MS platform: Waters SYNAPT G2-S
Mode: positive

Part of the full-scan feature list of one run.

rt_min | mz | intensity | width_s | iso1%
6.03 | 1100.770 | 8.2e4 | 5 | -
6.03 | 1039.947 | 5.2e4 | 5 | -
6.03 | 985.069 | 4.0e4 | 4 | -
6.03 | 995.176 | 2.5e4 | 7 | -
6.03 | 1182.208 | 2.4e4 | 6 | -
6.03 | 1108.129 | 1.8e4 | 4 | -
6.05 | 237.148 | 4.3e4 | 3 | -
6.05 | 985.336 | 3.6e4 | 8 | -
6.05 | 1112.076 | 3.5e4 | 4 | -
6.05 | 1036.971 | 2.1e4 | 9 | -
6.05 | 1109.478 | 1.6e4 | 7 | -
6.05 | 1110.956 | 1.2e4 | 7 | -
6.07 | 1112.219 | 9.6e4 | 6 | -
6.07 | 1181.836 | 7.1e4 | 5 | -
6.07 | 1181.645 | 3.1e4 | 6 | -
6.07 | 1050.576 | 3.0e4 | 10 | -
6.07 | 1037.226 | 2.7e4 | 4 | -
6.07 | 1181.393 | 1.9e4 | 7 | -
6.07 | 1196.516 | 1.8e4 | 5 | -
6.08 | 1112.605 | 4.0e4 | 7 | -
6.08 | 1102.647 | 2.7e4 | 9 | -
6.08 | 1170.946 | 2.6e4 | 10 | -
6.08 | 1049.683 | 1.9e4 | 6 | -
6.08 | 1050.903 | 1.8e4 | 9 | -
6.08 | 1124.380 | 1.5e4 | 7 | -
6.08 | 1039.011 | 1.4e4 | 8 | -
6.10 | 1112.134 | 4.2e4 | 9 | -
6.10 | 1181.582 | 2.3e4 | 13 | 183
6.10 | 1101.898 | 2.0e4 | 6 | -
6.12 | 1050.638 | 4.6e4 | 5 | -
6.12 | 1165.885 | 2.6e4 | 12 | 133
6.12 | 1170.826 | 1.9e4 | 5 | -
6.12 | 1098.021 | 1.6e4 | 7 | -
6.14 | 1181.768 | 6.8e4 | 7 | -
6.14 | 1181.956 | 4.9e4 | 7 | -
6.14 | 1050.525 | 3.5e4 | 5 | -
6.14 | 1169.753 | 2.6e4 | 10 | -
6.14 | 1169.954 | 2.3e4 | 7 | -
6.15 | 1050.677 | 3.6e4 | 14 | -
6.15 | 1169.325 | 3.5e4 | 8 | 78
6.15 | 1039.508 | 3.1e4 | 8 | -
6.15 | 1100.249 | 2.6e4 | 7 | -
6.15 | 1166.327 | 2.4e4 | 7 | -
6.15 | 1166.714 | 2.1e4 | 7 | -
6.15 | 985.747 | 1.7e4 | 3 | -
6.15 | 1097.657 | 1.3e4 | 5 | -
6.15 | 1040.125 | 9.4e3 | 11 | -
6.17 | 1112.454 | 3.8e4 | 7 | -
6.17 | 1170.583 | 3.0e4 | 9 | -
6.17 | 985.799 | 2.6e4 | 6 | -
6.17 | 1182.019 | 1.5e4 | 8 | -
6.17 | 1166.449 | 1.4e4 | 7 | -
6.19 | 1180.879 | 2.3e4 | 7 | -
6.23 | 1040.237 | 3.6e4 | 6 | 105
6.23 | 1040.299 | 3.5e4 | 6 | -
6.23 | 1050.742 | 2.9e4 | 5 | -
6.23 | 1036.838 | 2.8e4 | 6 | -
6.23 | 985.432 | 1.7e4 | 5 | -
6.23 | 1036.624 | 1.1e4 | 11 | -
6.25 | 1170.267 | 4.4e4 | 4 | -
6.25 | 1112.139 | 2.1e4 | 3 | -
6.27 | 218.154 | 8.6e4 | 3 | -
6.27 | 202.123 | 8.9e3 | 4 | -
6.28 | 985.587 | 1.7e4 | 9 | -
6.30 | 1169.503 | 1.7e4 | 6 | -
6.30 | 1166.266 | 1.6e4 | 4 | -
6.30 | 1100.482 | 1.5e4 | 5 | 83
6.30 | 1101.182 | 1.5e4 | 6 | -
6.30 | 1100.591 | 1.2e4 | 4 | -
6.30 | 1097.541 | 1.2e4 | 5 | -
6.30 | 1181.707 | 1.2e4 | 4 | -
6.30 | 1166.022 | 1.1e4 | 3 | -
6.32 | 1100.441 | 1.6e4 | 6 | -
6.32 | 1097.720 | 1.4e4 | 4 | -
6.32 | 995.279 | 1.3e4 | 3 | -
6.32 | 1100.537 | 1.3e4 | 5 | 30
6.32 | 1112.315 | 1.1e4 | 7 | -
6.32 | 1101.309 | 1.0e4 | 5 | 175
6.34 | 1040.508 | 2.4e4 | 9 | -
6.34 | 1039.451 | 1.2e4 | 4 | -
6.40 | 1039.394 | 1.7e4 | 4 | -
6.40 | 1040.457 | 1.4e4 | 5 | -
6.40 | 1040.239 | 1.4e4 | 4 | -
6.40 | 1040.339 | 1.4e4 | 4 | -
6.42 | 1166.271 | 1.8e4 | 7 | -
6.42 | 982.277 | 1.3e4 | 4 | -
6.42 | 985.646 | 1.1e4 | 4 | -
6.44 | 1169.875 | 1.5e4 | 8 | 145
6.44 | 1169.187 | 1.4e4 | 4 | 69
6.44 | 1170.445 | 1.3e4 | 7 | -
6.44 | 1166.001 | 1.2e4 | 7 | -
6.44 | 1166.387 | 1.2e4 | 7 | -
6.44 | 1181.520 | 1.1e4 | 11 | -
6.44 | 1181.957 | 1.0e4 | 8 | -
6.44 | 1170.348 | 8.8e3 | 10 | -
6.46 | 1040.575 | 2.2e4 | 6 | -
6.46 | 1040.504 | 1.7e4 | 5 | -
6.46 | 1039.338 | 9.3e3 | 7 | 133
6.46 | 1037.008 | 8.9e3 | 7 | -
6.48 | 1040.358 | 2.5e4 | 9 | -
6.48 | 1036.562 | 2.3e4 | 9 | -
6.48 | 1050.582 | 2.2e4 | 9 | -
6.48 | 1169.261 | 2.1e4 | 6 | 78
6.48 | 1040.174 | 1.9e4 | 4 | -
6.48 | 1039.450 | 1.8e4 | 4 | -
6.48 | 1170.329 | 1.2e4 | 5 | -
6.48 | 1168.386 | 1.2e4 | 10 | -
6.48 | 985.428 | 1.0e4 | 9 | -
6.48 | 1170.577 | 1.0e4 | 5 | -
6.48 | 982.436 | 9.2e3 | 8 | -
6.48 | 1170.698 | 8.6e3 | 9 | -
6.50 | 1101.488 | 1.6e4 | 5 | -
6.50 | 1101.425 | 1.6e4 | 5 | -
6.50 | 1101.833 | 1.4e4 | 7 | -
6.52 | 1040.228 | 2.3e4 | 7 | -
6.52 | 1112.199 | 1.6e4 | 9 | -
6.52 | 1039.511 | 1.5e4 | 7 | 17
6.55 | 1097.581 | 2.1e4 | 7 | -
6.55 | 1101.303 | 1.9e4 | 4 | -
6.55 | 1166.269 | 1.7e4 | 7 | -
6.55 | 1169.068 | 1.5e4 | 6 | -
6.55 | 1101.604 | 1.5e4 | 4 | -
6.55 | 1166.456 | 1.3e4 | 4 | -
6.55 | 1101.367 | 1.0e4 | 6 | -
6.55 | 1100.775 | 9.4e3 | 5 | -
6.55 | 1112.428 | 9.0e3 | 3 | -
6.64 | 1112.194 | 2.0e4 | 8 | -
6.64 | 1039.622 | 1.5e4 | 5 | -
6.64 | 1038.785 | 1.1e4 | 6 | -
6.67 | 984.903 | 1.3e4 | 8 | -
6.75 | 151.112 | 3.3e4 | 5 | -
6.75 | 1097.827 | 9.0e3 | 6 | -
6.80 | 1170.266 | 1.2e4 | 6 | -
6.84 | 943.525 | 2.0e4 | 3 | 50
6.98 | 240.233 | 1.1e4 | 4 | -
7.02 | 346.168 | 4.8e4 | 6 | 16
7.19 | 376.260 | 8.7e3 | 3 | 20
7.29 | 230.248 | 1.3e4 | 5 | 14
7.64 | 354.285 | 1.6e4 | 3 | 18
7.75 | 304.300 | 3.7e4 | 4 | 20
7.76 | 258.279 | 1.8e4 | 5 | 16
7.84 | 520.339 | 2.5e4 | 3 | -
7.93 | 478.292 | 2.4e4 | 5 | -
7.95 | 520.339 | 2.8e5 | 4 | 24
8.05 | 332.331 | 1.3e5 | 5 | 22
8.11 | 365.136 | 1.1e4 | 6 | 20
8.16 | 332.331 | 4.9e5 | 3 | 21
8.16 | 421.232 | 2.2e4 | 3 | 17
8.16 | 399.250 | 1.9e4 | 3 | 19
8.18 | 402.358 | 3.0e4 | 3 | 24
8.18 | 489.208 | 1.3e4 | 3 | 24
8.18 | 505.183 | 1.1e4 | 3 | -
8.18 | 644.457 | 1.0e4 | 9 | 37
8.20 | 496.340 | 1.8e5 | 3 | 21
8.20 | 351.099 | 1.3e4 | 6 | 21
8.20 | 518.322 | 1.1e4 | 3 | -
8.22 | 600.431 | 1.2e4 | 9 | 34
8.22 | 517.334 | 1.2e4 | 4 | 27
8.22 | 556.405 | 9.4e3 | 8 | 33
8.25 | 284.331 | 5.4e4 | 3 | 19
8.32 | 522.355 | 4.5e4 | 5 | 25
8.34 | 326.378 | 3.3e4 | 5 | -
8.36 | 482.360 | 2.2e4 | 4 | -
8.43 | 360.362 | 2.7e4 | 4 | 27
8.55 | 360.362 | 1.1e5 | 4 | 23
8.59 | 430.388 | 2.1e4 | 4 | 27
8.75 | 556.441 | 1.2e4 | 4 | 33
8.77 | 524.371 | 3.6e4 | 4 | 28
8.77 | 468.389 | 1.4e4 | 3 | 26
8.77 | 512.415 | 1.3e4 | 3 | 30
8.79 | 363.310 | 1.8e4 | 4 | 17
8.79 | 407.336 | 1.2e4 | 3 | 25
8.86 | 269.099 | 1.3e4 | 5 | 18
8.90 | 388.393 | 1.1e4 | 4 | 29
9.06 | 377.326 | 9.5e3 | 3 | 25
9.31 | 726.535 | 9.9e3 | 7 | 43
9.32 | 391.341 | 1.1e4 | 4 | 26
9.32 | 682.509 | 1.0e4 | 8 | 41
9.32 | 638.483 | 9.1e3 | 8 | 34
9.64 | 623.451 | 1.0e4 | 4 | -
9.66 | 601.438 | 1.1e4 | 5 | 24
9.68 | 579.425 | 1.1e4 | 6 | -
9.71 | 535.400 | 8.8e3 | 4 | -
9.98 | 429.240 | 4.1e4 | 5 | 22
9.98 | 413.266 | 3.8e4 | 5 | 23
9.98 | 393.297 | 1.5e4 | 4 | 23
10.36 | 637.468 | 1.1e4 | 4 | 62
10.38 | 615.454 | 1.2e4 | 4 | 75
10.40 | 593.442 | 1.2e4 | 4 | 63
10.42 | 571.428 | 1.1e4 | 4 | 72
10.45 | 549.415 | 9.0e3 | 4 | 63
10.51 | 441.298 | 1.5e4 | 13 | 23
10.51 | 457.271 | 1.4e4 | 15 | -
10.70 | 826.624 | 1.0e4 | 10 | 46
10.72 | 509.324 | 5.5e4 | 4 | 24
10.72 | 493.350 | 2.2e4 | 4 | 25
10.72 | 327.253 | 1.4e4 | 4 | 19
10.72 | 488.394 | 9.8e3 | 4 | 35
10.78 | 782.598 | 1.2e4 | 9 | 45
10.82 | 738.573 | 9.3e3 | 10 | 49
